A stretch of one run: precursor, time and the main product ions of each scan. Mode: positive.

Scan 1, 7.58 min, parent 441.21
58.0685=4
60.0492=4
68.9091=4
80.0770=4
83.0600=7
96.9633=4
110.0707=31
154.0649=11
156.0779=26
167.0722=21
168.0805=52
180.0814=18
182.0970=20
183.1056=9
192.0802=6
195.1050=6
196.0753=25
196.1118=9
210.0917=9
211.1004=8
212.1428=19
222.1268=48
224.1438=27
226.1236=39
233.8977=6
258.1491=10
268.1348=16
278.6938=5
286.1428=100

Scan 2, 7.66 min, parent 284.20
55.0295=4
82.0399=5
94.0399=5
98.9840=3
110.0345=24
111.0387=10
111.0742=5
151.0622=91
152.0649=100
202.2022=3
239.1379=4

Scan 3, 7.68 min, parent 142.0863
56.0498=5
68.0498=80
96.0810=63
114.0541=3
142.0865=100

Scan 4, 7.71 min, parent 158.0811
69.0335=8
70.0650=31
98.0601=100
112.0761=5
140.0711=30
158.0814=8

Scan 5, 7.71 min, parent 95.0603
53.9978=100
54.0343=71
68.0497=12
95.0602=87

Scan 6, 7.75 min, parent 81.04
53.9978=39
54.0344=100

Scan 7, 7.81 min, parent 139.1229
56.9651=8
70.0649=25
75.9829=3
96.0809=6
97.0760=31
98.0961=19
109.0753=4
111.0554=18
111.0917=27
139.1233=100

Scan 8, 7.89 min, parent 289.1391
53.0389=5
57.0337=3
69.0335=3
80.0491=12
82.0653=14
96.0443=4
108.0443=28
125.0705=100
257.1136=9

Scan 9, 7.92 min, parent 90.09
70.0650=11
72.0806=100
90.0913=50

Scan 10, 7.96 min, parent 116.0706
55.0184=14
55.0547=11
70.0650=35
72.0445=3
72.0810=100
73.0839=11
75.0998=3
98.0601=38
98.0960=11
116.0710=55

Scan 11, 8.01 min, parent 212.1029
56.0498=6
58.0656=14
68.0497=9
72.0810=9
81.0447=5
83.0607=22
90.0911=8
95.0601=12
96.0683=21
97.0756=7
107.0603=4
109.0762=46
123.0107=10
124.0866=100
153.0647=4
166.0972=20
168.0679=3
170.0924=20
194.0928=8

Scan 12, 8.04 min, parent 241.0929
55.0295=7
57.0337=6
58.0655=3
67.0180=21
97.0285=3
110.0344=23
125.1076=4
127.0614=11
128.0451=100
136.0498=4
171.1134=4

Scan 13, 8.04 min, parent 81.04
53.9977=26
54.0343=100

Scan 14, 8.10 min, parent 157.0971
54.9831=4
55.0183=11
55.0547=5
70.0649=97
72.0804=4
81.0446=62
82.0526=22
83.0607=20
95.0609=10
96.0809=8
98.0601=30
113.1069=55
114.0911=23
115.0867=47
116.0709=100
139.0856=54
143.9652=5
145.1073=5
157.0974=45

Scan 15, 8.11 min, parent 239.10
64.9274=7
110.0597=5
151.0853=23
191.8783=20
192.8831=4
193.1349=23
212.1281=5
214.8948=6
222.9075=4
239.0988=100

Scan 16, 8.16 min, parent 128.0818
57.0452=25
82.0652=8
86.0598=12
128.0822=100

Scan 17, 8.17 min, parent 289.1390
55.0183=3
73.0282=7
80.0491=10
82.0652=11
96.0443=4
108.0441=25
125.0705=100

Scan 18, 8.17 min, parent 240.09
53.0389=3
91.0543=4
103.0535=3
107.0485=27
113.0601=5
131.0488=100
149.0591=4
156.0648=5
176.0720=5
189.8822=9
194.0828=4
195.0655=30

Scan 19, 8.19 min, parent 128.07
57.0448=100
82.0653=26
86.0599=38
98.1209=3

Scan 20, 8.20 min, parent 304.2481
53.0023=4
55.0545=10
69.0701=81
83.0858=4
111.1165=100
199.1684=11

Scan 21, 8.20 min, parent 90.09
70.0650=11
72.0811=100
90.0913=57

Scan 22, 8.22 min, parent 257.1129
53.0391=15
55.0179=4
69.0335=4
80.0493=29
81.0571=4
82.0654=19
85.0278=3
96.0446=6
107.0490=6
108.0444=81
109.0515=6
125.0707=68
126.0782=4
131.0491=20
149.0232=11
195.0661=6
212.0957=23
240.0876=32
257.1135=100

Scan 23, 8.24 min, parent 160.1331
55.0543=3
58.0652=33
59.0496=6
59.0732=14
60.0811=38
72.0810=1
98.0601=1
100.0755=8
101.0598=1
142.0865=4
160.1333=100

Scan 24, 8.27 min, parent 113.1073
56.0497=6
58.0652=10
70.0650=100
72.0810=8
81.0571=3
95.0600=23
96.0639=19
96.0808=46
113.1067=32

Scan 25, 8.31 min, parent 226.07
65.0388=12
67.0544=3
108.0209=13
151.0394=100

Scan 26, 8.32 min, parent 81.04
53.9978=30
54.0343=100

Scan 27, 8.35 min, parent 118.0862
55.0547=15
57.0337=7
58.0655=37
72.0810=32
82.0645=17
86.0604=13
100.0752=57
118.0859=100

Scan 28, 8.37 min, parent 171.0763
68.0496=4
81.0447=7
95.0602=38
96.0684=97
97.0758=23
125.0706=80
125.1076=15
171.0773=100

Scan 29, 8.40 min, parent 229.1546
58.0653=10
60.0813=6
68.0496=3
70.0651=69
96.0810=9
114.0554=5
114.0914=3
142.0867=28
229.1532=100

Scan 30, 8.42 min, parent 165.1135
59.0494=18
66.0340=42
83.0607=10
96.0684=5
107.0604=100
124.0866=60
137.1081=8
147.0481=5
148.0870=58
165.1150=28

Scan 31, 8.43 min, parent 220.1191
59.0493=3
62.9291=6
90.0549=8
119.0350=20
121.0508=7
136.0619=10
137.0456=4
148.0614=65
160.0622=16
184.0966=3
187.8838=11
196.8824=4
202.1069=7
210.8998=3
220.1184=100

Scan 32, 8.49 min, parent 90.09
70.0651=11
72.0811=100
90.0912=52

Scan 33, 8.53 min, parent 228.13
69.0335=6
70.0649=5
114.0656=100
115.0624=13
115.0694=80
210.1119=7

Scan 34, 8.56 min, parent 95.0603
53.9978=75
54.0343=51
68.0498=22
95.0601=100

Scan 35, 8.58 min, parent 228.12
86.0709=3
114.0657=100
115.0624=13
115.0696=80

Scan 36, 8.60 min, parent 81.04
53.9978=37
54.0343=100

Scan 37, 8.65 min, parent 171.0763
68.0497=6
81.0447=4
95.0602=41
96.0685=95
97.0758=19
125.0706=52
125.1075=6
171.0754=100

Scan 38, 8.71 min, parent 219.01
64.9275=49
74.0964=4
85.0286=12
86.0316=6
124.9590=14
125.9803=7
195.9969=100
219.0132=19

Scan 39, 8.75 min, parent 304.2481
53.0023=7
55.0544=10
69.0700=74
111.1164=100
199.1681=10

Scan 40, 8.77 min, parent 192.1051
53.0027=4
55.0547=7
61.0109=34
69.0700=100
73.0649=24
87.0264=3
97.0648=11
115.0752=34
175.0787=92
192.1054=3

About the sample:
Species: Homo sapiens
MS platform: Q Exactive
Smoking: NonSmoker
Clinical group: resistant hypertension patients
Extract: chloroform/methanol/water (1:3:1)
Method: pHILIC, Q Exactive, positive mode MS/MS
Material: urine
Project: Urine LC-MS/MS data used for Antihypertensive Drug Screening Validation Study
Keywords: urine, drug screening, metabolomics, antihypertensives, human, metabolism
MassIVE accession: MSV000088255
